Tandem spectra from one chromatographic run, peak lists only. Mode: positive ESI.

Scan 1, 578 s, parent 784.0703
strong (>30%): 737.504 679.463 621.423 563.377 505.339 447.295 389.252 186.124 175.133 117.092

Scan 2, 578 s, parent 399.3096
strong (>30%): 399.309
medium (5-30%): 396.461 133.975 115.965
weak (<5%): 397.291

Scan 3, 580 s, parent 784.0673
strong (>30%): 782.475 782.139 679.458 621.421 563.381 505.337 447.295 389.254 186.126 117.091

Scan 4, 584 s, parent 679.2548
strong (>30%): 365.137 337.106
medium (5-30%): 366.140 338.110 149.097
weak (<5%): 367.142 177.113 144.077 133.087 99.044

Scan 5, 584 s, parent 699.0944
strong (>30%): 699.093
medium (5-30%): 149.097 133.087
weak (<5%): 557.423 293.139 249.113 210.119 177.113 166.091 144.079

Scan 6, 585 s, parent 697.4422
strong (>30%): 293.138 249.114 221.117 188.104 177.111 166.091 149.096 144.078 133.087 89.061

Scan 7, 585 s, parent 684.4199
strong (>30%): 684.418
medium (5-30%): 177.112 166.091 149.097 144.077 133.087
weak (<5%): 293.140 249.114 188.104 89.062

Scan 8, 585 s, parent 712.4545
strong (>30%): 518.500 367.147 366.139 365.139 264.269 166.091 149.098 133.089 99.045 89.061

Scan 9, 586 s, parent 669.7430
strong (>30%): 669.742
medium (5-30%): 177.112 166.091 149.096 144.078 133.087
weak (<5%): 293.140 249.113 210.117 89.060

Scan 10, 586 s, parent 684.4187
strong (>30%): 684.417
medium (5-30%): 149.097 144.077 133.086
weak (<5%): 366.141 337.106 249.113 188.104 177.112 166.091

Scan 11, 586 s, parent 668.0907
strong (>30%): 293.140 249.112 188.104 177.112 166.091 149.097 144.078 133.087 99.044
medium (5-30%): 89.062

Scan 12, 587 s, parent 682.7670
strong (>30%): 365.137 337.106
medium (5-30%): 366.141 338.109 293.139 188.103 177.111 149.096 144.077 133.086

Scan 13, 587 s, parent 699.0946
strong (>30%): 699.093
medium (5-30%): 557.430 293.143 264.268 249.112 177.112 149.098 144.076 133.087
weak (<5%): 210.119

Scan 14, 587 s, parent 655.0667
strong (>30%): 655.066
medium (5-30%): 338.110 337.106 149.097 144.078 133.087
weak (<5%): 293.138 249.113 166.091 89.061

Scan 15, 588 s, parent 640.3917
strong (>30%): 640.391
medium (5-30%): 177.113 149.097 133.087
weak (<5%): 625.349 293.139 249.113 188.104 166.091 144.078

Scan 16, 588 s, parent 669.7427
strong (>30%): 669.742
medium (5-30%): 293.140 249.112 177.112 166.090 149.097 133.085 89.061
weak (<5%): 188.103 144.077

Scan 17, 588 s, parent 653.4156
strong (>30%): 337.106
medium (5-30%): 338.109 249.111 188.102 177.113 166.091 149.097 144.078 133.086
weak (<5%): 89.061

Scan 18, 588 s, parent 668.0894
strong (>30%): 293.137 249.113 188.105 177.113 166.092 149.097 144.078 133.087 89.060
medium (5-30%): 210.117

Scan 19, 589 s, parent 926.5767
strong (>30%): 926.576
medium (5-30%): 924.598 924.098 557.423 513.396 177.113 166.091 149.097 144.078 133.087

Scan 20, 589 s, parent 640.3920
strong (>30%): 640.391
medium (5-30%): 177.112 166.090 149.097 144.078 133.086
weak (<5%): 430.381 293.142 249.114 165.092

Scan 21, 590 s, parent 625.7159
strong (>30%): 623.035 622.032
medium (5-30%): 625.715 624.037 558.020 541.011 540.008 477.991
weak (<5%): 475.996 393.972

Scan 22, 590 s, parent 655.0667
strong (>30%): 655.066
medium (5-30%): 338.108 337.107 249.114 166.092 149.097 144.078 133.087 89.062
weak (<5%): 293.137

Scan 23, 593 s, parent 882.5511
strong (>30%): 882.550
medium (5-30%): 880.575 880.071 557.424 513.399 177.113 166.091 149.097 144.078 133.087

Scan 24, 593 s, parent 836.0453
strong (>30%): 836.044 557.424 513.398 293.140 249.113 177.113 166.092 149.097 144.078 133.087

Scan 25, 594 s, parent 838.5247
strong (>30%): 838.523
medium (5-30%): 557.424 513.397 177.113 166.091 149.097 144.078 133.086
weak (<5%): 293.140 188.104

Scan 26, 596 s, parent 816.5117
strong (>30%): 816.510
medium (5-30%): 557.424 513.396 293.139 177.113 166.092 149.097 144.078 133.087
weak (<5%): 558.426

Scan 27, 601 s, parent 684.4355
strong (>30%): 684.433
medium (5-30%): 149.098 133.088
weak (<5%): 557.425 513.401 293.141 249.115 177.114 144.079 89.062

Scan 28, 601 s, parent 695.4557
strong (>30%): 557.428 293.141 249.114 177.112 166.093 149.098 144.078 133.087
medium (5-30%): 513.401 188.104

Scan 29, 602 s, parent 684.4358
strong (>30%): 684.436
medium (5-30%): 149.098 133.088
weak (<5%): 513.400 293.143 249.115 177.114 166.092 144.079 99.045

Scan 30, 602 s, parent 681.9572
strong (>30%): 557.430 513.401 365.140 293.142 249.115 177.113 166.092 149.098 144.079 133.088

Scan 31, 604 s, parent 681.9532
strong (>30%): 365.139 337.107 249.113 149.098
medium (5-30%): 513.398 366.142 293.141 177.113 144.079 133.087

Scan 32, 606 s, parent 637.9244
strong (>30%): 293.139 249.112 166.091 149.097 133.087 99.045
medium (5-30%): 611.334 557.413 337.102 89.061

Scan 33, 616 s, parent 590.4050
strong (>30%): 590.402
medium (5-30%): 563.387 447.289
weak (<5%): 525.343 505.337 438.287 249.064 204.091 203.092 174.069

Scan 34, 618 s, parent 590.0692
strong (>30%): 590.069
medium (5-30%): 563.379 307.106 249.064 232.112 203.093
weak (<5%): 467.312 389.247 204.089 155.081

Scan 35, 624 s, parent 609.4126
strong (>30%): 609.415
medium (5-30%): 563.378 447.297 232.114
weak (<5%): 505.329 438.786 409.279 389.252 307.107 155.079

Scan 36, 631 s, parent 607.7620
strong (>30%): 563.374 505.340 447.292 371.236 331.209 232.114 203.092 175.072 174.071 155.080

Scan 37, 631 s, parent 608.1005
strong (>30%): 525.358 496.328 447.298 389.252 331.205 249.067 203.093 174.074 155.081 154.057

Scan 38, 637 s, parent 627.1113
strong (>30%): 624.034
medium (5-30%): 625.038 623.034 542.009
weak (<5%): 560.024 540.009 477.993 447.289 409.264 203.093

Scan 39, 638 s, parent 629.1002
strong (>30%): 629.098
medium (5-30%): 621.417 563.385 505.335 447.293 117.091
weak (<5%): 438.296 409.267 380.247 371.241

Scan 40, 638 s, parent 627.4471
strong (>30%): 624.036
medium (5-30%): 625.036 542.012 505.336 447.293 389.254 380.248
weak (<5%): 477.992 409.270 232.115

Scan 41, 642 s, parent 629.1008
strong (>30%): 629.097
medium (5-30%): 621.419 563.377 447.294
weak (<5%): 505.337 467.312 438.288 389.255 233.175 117.092

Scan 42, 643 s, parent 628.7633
strong (>30%): 628.763
medium (5-30%): 621.420 563.378 505.335 447.292 438.292 174.073
weak (<5%): 409.272 389.251 380.253

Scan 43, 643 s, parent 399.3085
strong (>30%): 399.310
medium (5-30%): 397.292 396.422 133.975 117.960 115.965
weak (<5%): 116.972

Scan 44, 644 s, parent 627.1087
strong (>30%): 624.035
medium (5-30%): 625.036 623.035 563.377 542.012 505.336 496.331 447.293 409.269 389.251

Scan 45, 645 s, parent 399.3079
strong (>30%): 399.309
medium (5-30%): 396.417 149.986 115.965
weak (<5%): 397.423 151.983 133.976 130.159 117.960 116.973

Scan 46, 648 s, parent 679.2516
strong (>30%): 365.137 337.105
medium (5-30%): 366.138 338.106
weak (<5%): 367.137

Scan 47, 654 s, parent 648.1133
strong (>30%): 648.110 337.104
medium (5-30%): 621.419 505.338 467.309 447.294 409.267 389.250 338.105 117.093

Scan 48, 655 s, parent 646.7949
strong (>30%): 337.106
medium (5-30%): 621.422 563.378 505.335 447.289 438.288 389.253 380.248 175.132 117.092

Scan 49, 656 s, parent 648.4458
strong (>30%): 648.446 337.105
medium (5-30%): 621.422 563.378 505.334 447.296 389.253 380.246
weak (<5%): 438.290 409.268

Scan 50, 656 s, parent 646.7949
strong (>30%): 621.418 505.333 467.311 447.293 337.105
medium (5-30%): 563.374 438.290 409.264 389.252 117.092

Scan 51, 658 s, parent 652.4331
strong (>30%): 649.113 648.780 337.105
medium (5-30%): 649.451 338.109 203.093
weak (<5%): 621.421 307.103 249.060 174.074

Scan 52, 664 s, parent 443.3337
strong (>30%): 443.335
medium (5-30%): 441.321 389.170 371.160 343.164 333.107 315.098 287.108 259.036 179.068

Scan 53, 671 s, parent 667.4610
strong (>30%): 667.457
medium (5-30%): 621.420 563.378 505.339 467.310 447.293 438.291 409.266 389.252 380.248

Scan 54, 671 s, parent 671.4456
strong (>30%): 668.461 668.128 667.793
medium (5-30%): 668.799 667.460 249.057
weak (<5%): 669.129 563.386 539.275 209.036

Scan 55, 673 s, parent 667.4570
strong (>30%): 667.457
medium (5-30%): 621.415 563.377 505.337 467.312 447.292 438.288 409.265 389.250 175.133

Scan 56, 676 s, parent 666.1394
strong (>30%): 621.419 563.382 505.336 496.846 447.293 438.291 409.271 389.251 380.246 117.091

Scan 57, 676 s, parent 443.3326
strong (>30%): 443.334
medium (5-30%): 441.320 389.168 353.681 353.183 352.677 333.104 315.099 259.034 179.067

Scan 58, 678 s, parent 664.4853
strong (>30%): 621.422 563.377 551.330 505.335 495.266 447.296 438.289 409.269 389.250 117.091

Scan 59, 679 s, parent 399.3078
strong (>30%): 399.308
medium (5-30%): 353.677 352.682 248.070 147.119 115.966
weak (<5%): 397.294 353.183 264.104 116.972

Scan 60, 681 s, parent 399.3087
strong (>30%): 399.309
medium (5-30%): 397.289 352.679 115.964
weak (<5%): 353.178 248.071 149.986 145.101 116.973 109.103

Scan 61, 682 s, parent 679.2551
strong (>30%): 365.136 337.105
medium (5-30%): 366.141 338.108
weak (<5%): 677.465 677.134 676.794 367.144 365.081 339.111

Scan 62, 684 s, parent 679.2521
strong (>30%): 365.137 337.104
medium (5-30%): 366.139 338.104
weak (<5%): 677.460 447.290 409.270 367.141 366.058 339.110

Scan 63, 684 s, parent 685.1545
strong (>30%): 679.460 621.425 554.372 505.331 467.310 447.293 438.296 437.283 380.244 117.092

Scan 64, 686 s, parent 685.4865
strong (>30%): 679.466 621.416 505.341 496.330 467.311 447.295 409.268 389.250 313.198 175.131

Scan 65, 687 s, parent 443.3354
strong (>30%): 443.336
medium (5-30%): 389.167 343.167 333.111 315.100 259.032 179.068
weak (<5%): 441.323

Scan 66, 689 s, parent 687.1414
strong (>30%): 687.141
medium (5-30%): 621.417 505.330 496.332 447.290 438.286 409.268 389.255 380.245 117.091

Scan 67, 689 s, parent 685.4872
strong (>30%): 679.465 621.414 505.338 496.332 467.310 447.292 409.268 389.248 380.248 117.090

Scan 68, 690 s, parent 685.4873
strong (>30%): 679.465 621.423 563.376 496.335 467.815 467.310 447.291 438.289 389.249 117.091

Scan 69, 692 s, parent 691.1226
strong (>30%): 688.145 687.809 687.477
medium (5-30%): 688.484 687.137 679.462 365.151 261.136 251.060 174.073

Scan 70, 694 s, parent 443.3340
strong (>30%): 443.334
medium (5-30%): 389.170 352.683 333.104 315.095 259.036 179.067
weak (<5%): 441.327 177.030

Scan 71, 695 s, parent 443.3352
strong (>30%): 443.336
medium (5-30%): 389.169 333.109 315.093 259.037 179.067

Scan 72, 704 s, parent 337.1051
strong (>30%): 337.105
medium (5-30%): 335.181

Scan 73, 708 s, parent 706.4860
strong (>30%): 706.488 365.137
medium (5-30%): 679.463 496.334 438.287 409.267 389.253 380.245 366.143 186.123

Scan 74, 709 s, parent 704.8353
strong (>30%): 365.137
medium (5-30%): 621.418 563.377 525.349 467.308 447.292 438.288 366.139 175.133 117.092

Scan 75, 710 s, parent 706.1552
strong (>30%): 706.152 365.137
medium (5-30%): 505.337 496.331 467.312 447.295 438.293 409.271 389.251 366.141

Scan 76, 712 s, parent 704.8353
strong (>30%): 365.138
medium (5-30%): 679.457 621.421 554.371 505.335 496.838 467.311 409.269 389.251 366.136

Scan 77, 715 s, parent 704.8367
strong (>30%): 365.136
medium (5-30%): 679.461 563.372 505.334 467.309 447.293 438.291 409.268 366.137 117.091

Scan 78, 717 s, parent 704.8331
strong (>30%): 365.136
medium (5-30%): 679.465 621.417 505.329 496.329 467.313 447.296 438.285 366.139 117.088

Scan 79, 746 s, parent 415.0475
strong (>30%): 149.060 105.034
medium (5-30%): 283.026 238.999 230.994 212.984 195.010 168.995 150.983 150.063

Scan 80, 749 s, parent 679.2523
strong (>30%): 365.136 337.104
medium (5-30%): 366.139 338.107
weak (<5%): 391.085 367.141

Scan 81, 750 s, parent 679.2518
strong (>30%): 365.136 337.104
medium (5-30%): 366.139 338.107
weak (<5%): 391.085 367.146

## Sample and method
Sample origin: Homo sapiens
Mass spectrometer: maXis
Preparation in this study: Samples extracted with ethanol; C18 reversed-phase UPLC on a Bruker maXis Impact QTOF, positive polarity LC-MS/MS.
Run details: method: C18 RP-UPLC maXis Impact positive mode; clinical group: healthy late preterm infant; material: feces
Accession: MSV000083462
